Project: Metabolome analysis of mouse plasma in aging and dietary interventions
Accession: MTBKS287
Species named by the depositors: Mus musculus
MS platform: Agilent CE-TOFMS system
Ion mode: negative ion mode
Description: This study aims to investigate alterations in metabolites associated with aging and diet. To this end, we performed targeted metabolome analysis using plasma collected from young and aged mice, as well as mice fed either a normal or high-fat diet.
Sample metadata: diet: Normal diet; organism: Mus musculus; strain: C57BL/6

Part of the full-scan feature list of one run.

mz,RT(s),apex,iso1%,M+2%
61.281,1634,2.0e3,-,-
61.390,1634,1.9e3,-,-
58.865,1636,4.1e3,-,-
92.336,1636,3.1e3,-,-
72.995,1637,1.3e3,-,-
60.346,1638,5.0e3,-,-
94.991,1638,1.7e3,-,-
123.993,1638,1.7e3,-,-
61.563,1638,1.7e3,-,-
120.510,1639,3.7e3,-,-
119.758,1640,9.1e3,-,-
58.976,1640,4.3e3,-,-
60.717,1640,3.0e3,-,-
58.483,1640,2.0e3,-,-
120.173,1640,6.9e3,-,-
194.983,1640,2.9e3,-,-
118.615,1640,1.7e3,-,-
61.635,1641,1.6e3,-,-
121.432,1642,1.8e3,-,-
61.842,1642,1.5e3,-,-
60.184,1642,6.5e3,-,-
61.701,1642,1.4e3,-,-
682.031,1643,1.4e3,-,-
60.428,1644,4.3e3,-,-
58.686,1644,3.8e3,-,-
120.562,1644,3.3e3,-,-
120.626,1644,3.3e3,-,-
60.736,1644,3.1e3,-,-
60.963,1644,2.5e3,-,-
89.024,1644,1.4e3,-,-
60.166,1645,7.0e3,-,-
157.038,1645,4.0e3,-,-
120.651,1646,3.1e3,-,-
118.971,1646,1.5e3,-,-
61.782,1646,1.4e3,-,-
58.847,1646,4.4e3,-,-
61.208,1646,2.2e3,-,-
61.801,1647,1.4e3,-,-
122.042,1648,2.5e3,-,-
118.933,1648,1.7e3,-,-
119.873,1648,7.5e3,-,-
59.959,1649,7.0e3,-,-
60.627,1650,3.3e3,-,-
120.173,1650,7.6e3,-,-
61.190,1650,2.3e3,-,-
77.022,1650,1.6e3,-,-
61.847,1650,1.5e3,-,-
61.865,1651,1.4e3,-,-
60.699,1652,3.3e3,-,-
121.227,1652,2.2e3,-,-
60.781,1652,2.8e3,-,-
118.337,1653,1.9e3,-,-
118.654,1653,1.6e3,-,-
89.024,1653,1.3e3,-,-
94.991,1654,1.8e3,-,-
60.831,1654,2.6e3,-,-
144.995,1655,2.3e3,-,-
59.850,1656,9.1e3,-,-
61.454,1656,1.8e3,-,-
65.997,1656,1.5e3,-,-
60.120,1656,8.4e3,-,-
194.989,1656,2.6e3,-,-
92.682,1656,1.3e3,-,-
123.993,1657,1.7e3,-,-
94.995,1657,1.4e3,-,-
77.024,1658,2.0e3,-,-
106.021,1658,2.0e3,-,-
60.600,1658,3.6e3,-,-
60.958,1658,2.5e3,-,-
61.783,1658,1.4e3,-,-
118.438,1659,1.9e3,-,-
58.642,1660,4.0e3,-,-
92.313,1660,3.3e3,-,-
121.181,1660,2.4e3,-,-
92.587,1660,1.6e3,-,-
118.755,1660,1.6e3,-,-
92.285,1661,3.5e3,-,-
60.573,1661,3.5e3,-,-
124.039,1661,1.4e3,-,-
61.094,1662,3.3e3,-,-
61.463,1663,1.8e3,-,-
61.664,1663,1.7e3,-,-
92.336,1664,3.1e3,-,-
118.122,1664,1.9e3,-,-
58.971,1664,4.3e3,-,-
60.618,1664,3.4e3,-,-
61.372,1664,1.9e3,-,-
92.526,1665,1.8e3,-,-
60.184,1666,6.4e3,-,-
119.962,1666,6.4e3,-,-
60.632,1666,3.3e3,-,-
60.881,1666,2.6e3,-,-
118.514,1666,1.9e3,-,-
118.578,1666,1.8e3,-,-
92.447,1667,2.2e3,-,-
60.410,1668,4.4e3,-,-
123.989,1668,1.8e3,-,-
124.041,1668,1.4e3,-,-
120.562,1668,3.3e3,-,-
60.772,1668,3.0e3,-,-
144.995,1668,2.1e3,-,-
61.518,1669,1.7e3,-,-
117.997,1670,1.7e3,-,-
61.650,1670,1.5e3,-,-
120.651,1671,3.1e3,-,-
121.426,1671,1.7e3,-,-
124.035,1672,1.7e3,-,-
61.258,1673,2.2e3,-,-
118.641,1673,1.6e3,-,-
92.291,1674,3.3e3,-,-
61.682,1674,1.5e3,-,-
60.478,1674,4.3e3,-,-
60.754,1674,2.9e3,-,-
59.949,1675,7.3e3,-,-
